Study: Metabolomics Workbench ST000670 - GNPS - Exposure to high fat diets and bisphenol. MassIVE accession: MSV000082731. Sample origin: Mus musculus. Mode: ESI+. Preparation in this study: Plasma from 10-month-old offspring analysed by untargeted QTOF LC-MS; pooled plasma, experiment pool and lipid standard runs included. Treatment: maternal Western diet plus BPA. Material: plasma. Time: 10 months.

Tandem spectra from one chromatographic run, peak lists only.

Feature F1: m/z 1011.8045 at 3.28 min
15-100%: m/z 1011.810 667.516 351.307
0-15%: m/z 951.780 727.539 695.599 695.356 685.524 653.501 635.489

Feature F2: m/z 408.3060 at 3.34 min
15-100%: m/z 391.284 250.178 167.034 149.023
0-15%: m/z 408.307 362.301 328.319 328.078 311.293 279.158 266.172 236.161 221.173 206.151 195.121 178.119 113.133 71.087

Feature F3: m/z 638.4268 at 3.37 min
15-100%: m/z 638.426 625.432 582.282 354.190 353.188 59.062
0-15%: m/z 636.288 625.377 625.315 621.298 597.402 582.227 581.281 580.369 552.403 526.227 526.218 525.201 469.152 445.409 356.294 338.028 298.131 297.122 241.054 184.074 165.031

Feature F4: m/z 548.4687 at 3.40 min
15-100%: m/z 548.467 531.439 531.274 279.231 251.199 119.085
0-15%: m/z 513.428 495.418 489.287 468.391 444.375 444.342 444.299 411.183 397.200 263.128 235.149 233.191 137.134 133.064

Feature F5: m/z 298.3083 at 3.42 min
15-100%: m/z 298.310 279.094 219.055
0-15%: m/z 281.182 279.169 279.149 279.065 256.269 237.067 215.136 213.027 209.034 197.130 196.938 195.052 195.016 183.033 177.007 173.052 155.117 151.109 149.022 144.142 127.088 88.077 87.042 69.068 59.064 57.071

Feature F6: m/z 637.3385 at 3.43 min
15-100%: m/z 637.331 578.418
0-15%: m/z 581.279 560.405 525.211 353.188 184.073

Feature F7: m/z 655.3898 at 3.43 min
15-100%: m/z 638.320 637.313
0-15%: m/z 582.282 581.280 581.244 393.086 353.188

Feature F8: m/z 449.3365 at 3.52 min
15-100%: m/z 449.338 425.323 59.062
0-15%: m/z 425.356 385.337

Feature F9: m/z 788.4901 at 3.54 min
15-100%: m/z 616.176 557.161 184.073
0-15%: m/z 786.009 676.233 614.224 498.151 59.062

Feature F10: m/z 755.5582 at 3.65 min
15-100%: m/z 755.557 738.532 498.288 480.278 462.266
0-15%: m/z 464.281 415.304 365.137 355.260 337.252 319.243 279.094 219.057 126.021

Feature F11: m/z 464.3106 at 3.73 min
15-100%: m/z 464.310 447.287 436.340 423.325 391.284 149.023
0-15%: m/z 447.103 441.339 436.392 434.939 419.322 382.302 279.159 181.045 181.026 171.138 167.033 74.098

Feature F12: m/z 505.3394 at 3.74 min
15-100%: m/z 505.338 492.406 492.338 478.388 475.293 419.232 363.172 307.111 59.062
0-15%: m/z 492.288 492.165 478.351 478.340 447.284 423.337 423.327 414.188 405.210 289.289 280.981 251.050 175.111 149.024 145.101 133.063 126.107 115.086 105.006

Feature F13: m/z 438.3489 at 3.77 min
15-100%: m/z 438.350 381.298
0-15%: m/z 421.350 393.289 239.150 173.040 167.036 151.029 150.027 149.023 133.085

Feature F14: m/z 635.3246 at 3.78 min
15-100%: m/z 635.327 579.263 536.408 523.200
0-15%: m/z 618.199 618.181 536.280 500.149 475.895 467.136 460.372 438.341 421.354 411.075 381.300 373.278 361.102 299.064 279.116 271.203 241.193 223.071 223.050 219.172 215.142 184.072 163.112

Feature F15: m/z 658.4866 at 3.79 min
15-100%: m/z 658.487 635.325 177.090
0-15%: m/z 656.378 641.383 635.494 635.433 635.178 618.178 617.177 598.419 579.263 536.403 523.195 467.140 459.257 279.116 219.175 133.085 133.064

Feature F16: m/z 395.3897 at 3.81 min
15-100%: m/z 395.384 378.324 261.113 184.065 59.062
0-15%: m/z 378.314 336.326 312.196 294.134 283.178 196.134 165.177 159.017 158.016 151.147 151.041 150.022 134.089 128.068 123.111 95.086 83.085 69.071 60.085 60.073 60.064

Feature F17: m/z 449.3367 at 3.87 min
15-100%: m/z 449.338 391.283 149.023 59.062
0-15%: m/z 279.158 209.081 167.034 121.029

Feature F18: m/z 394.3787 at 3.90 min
15-100%: m/z 394.377 319.297 59.062
0-15%: m/z 377.322 358.305 310.311 195.121 169.036 152.029 151.027 150.026 149.021

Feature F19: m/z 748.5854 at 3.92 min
15-100%: m/z 748.583 582.455 413.265
0-15%: m/z 517.347 358.307 184.072

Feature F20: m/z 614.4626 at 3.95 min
15-100%: m/z 614.461 496.371 496.338 177.090
0-15%: m/z 612.517 597.445 569.384 555.349 555.166 496.410 494.761 478.362 478.328 461.371 453.335 419.347 415.230 414.271 283.176 184.073 133.085 133.065

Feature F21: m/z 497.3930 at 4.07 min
15-100%: m/z 497.387 461.413 461.318 439.340 417.335 379.320 351.327 333.315 315.308 59.062
0-15%: m/z 479.334 461.353 461.276 461.250 456.377 456.364 454.343 430.402 421.315 417.304 415.263 395.347 393.334 361.304 351.347 335.323 317.319 283.171 275.279 185.076 184.074 177.120 105.109 59.072

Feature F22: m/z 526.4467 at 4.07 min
15-100%: m/z 526.445 497.395 497.342 461.328 88.113
0-15%: m/z 497.285 479.366 461.362 456.366 439.336 430.389 421.328 417.333 415.281 351.329 333.313 317.320 185.075 184.072 88.078

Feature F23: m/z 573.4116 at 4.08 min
15-100%: m/z 573.403 540.450 526.439 161.130 59.064
0-15%: m/z 540.415 540.364 526.385 526.360 526.331 526.308 461.324 461.297 454.263 439.337 413.268 387.330 384.313 370.363 351.326 327.205 321.226 225.057 223.066 183.085 178.101 133.100 133.066 119.083

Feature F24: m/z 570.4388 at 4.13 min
15-100%: m/z 570.436 436.342 391.284 177.090 149.023
0-15%: m/z 553.491 553.429 552.350 390.042 371.208 279.159 167.032 133.064

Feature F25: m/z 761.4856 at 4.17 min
15-100%: m/z 761.483 219.174
0-15%: m/z 744.456 701.401 688.402 490.391 436.343 184.072 179.106

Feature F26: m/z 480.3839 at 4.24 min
15-100%: m/z 480.377 420.356 371.315 259.189 88.112
0-15%: m/z 463.382 462.435 462.366 445.375 435.385 392.318 388.344 388.234 350.333 322.254 313.250 301.245 293.210 280.193 261.197 252.165 241.181 181.086 177.097 171.115 166.092 157.106 154.055 153.054 151.075 147.063 126.063 90.120 89.117 89.059 88.076

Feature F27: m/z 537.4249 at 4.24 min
15-100%: m/z 537.422 480.377 463.380 462.371 420.356 371.316 59.062
0-15%: m/z 509.381 480.340 477.357 462.341 451.306 445.360 422.228 417.282 414.266 392.325 375.286 307.226 299.064 163.075 153.055 151.070

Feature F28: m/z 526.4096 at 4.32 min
15-100%: m/z 526.408 484.436 327.183 177.091
0-15%: m/z 509.393 508.378 484.380 484.343 484.263 463.382 425.358 327.206 186.078 184.074 133.084 133.064

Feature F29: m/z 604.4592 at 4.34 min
15-100%: m/z 602.414 543.342
0-15%: m/z 602.509 587.335 586.450 580.430 545.346 397.371 383.275 355.277 355.245 334.240

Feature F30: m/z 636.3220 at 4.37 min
15-100%: m/z 619.292 606.445
0-15%: m/z 636.317 589.281 588.458 588.431 570.456 563.227 352.251 334.241 184.072

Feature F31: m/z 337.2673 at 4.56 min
15-100%: m/z 321.319 303.306 265.269 189.144 109.113 84.083 83.086
0-15%: m/z 69.073

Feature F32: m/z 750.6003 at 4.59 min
15-100%: m/z 750.598 413.266
0-15%: m/z 673.528 360.321 184.073

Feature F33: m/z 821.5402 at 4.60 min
15-100%: m/z 821.545 796.546 786.503
0-15%: m/z 804.515 762.482 568.335 413.266 350.171 219.174 184.073

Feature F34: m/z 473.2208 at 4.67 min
15-100%: m/z 473.221 417.159
0-15%: m/z 361.193 361.097 305.034 229.002 210.992 165.031 147.117 147.020

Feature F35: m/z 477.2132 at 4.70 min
15-100%: m/z 418.163 417.159 361.096 335.177 279.114 271.205
0-15%: m/z 477.216 305.034 297.124 243.175 241.063 223.051 215.142 213.163 193.040 159.080 147.116 57.072

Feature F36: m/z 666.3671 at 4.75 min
15-100%: m/z 666.368 621.311
0-15%: m/z 644.294 565.247 509.185 453.123 433.154

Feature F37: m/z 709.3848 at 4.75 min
15-100%: m/z 666.367 621.309 89.116 88.113
0-15%: m/z 565.248 509.185 433.156

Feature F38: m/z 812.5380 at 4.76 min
15-100%: m/z 812.544 709.418 337.273
0-15%: m/z 795.521 777.506 361.273 184.073

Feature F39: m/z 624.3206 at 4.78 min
15-100%: m/z 624.318 594.449
0-15%: m/z 576.436 568.255 567.254 566.452 566.246 512.194 511.193 510.189 509.179 456.131 455.133 397.382 337.179 336.180 335.178 281.121 280.117 279.113 273.213 272.207 225.056 224.053 223.051 184.072

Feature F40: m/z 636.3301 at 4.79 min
15-100%: m/z 624.318 594.449 568.255 512.194
0-15%: m/z 594.487 576.443 567.260 566.454 511.189 510.205 510.185 456.128 455.127 454.122 337.180 336.177 281.120 280.117 272.211 224.053 223.053
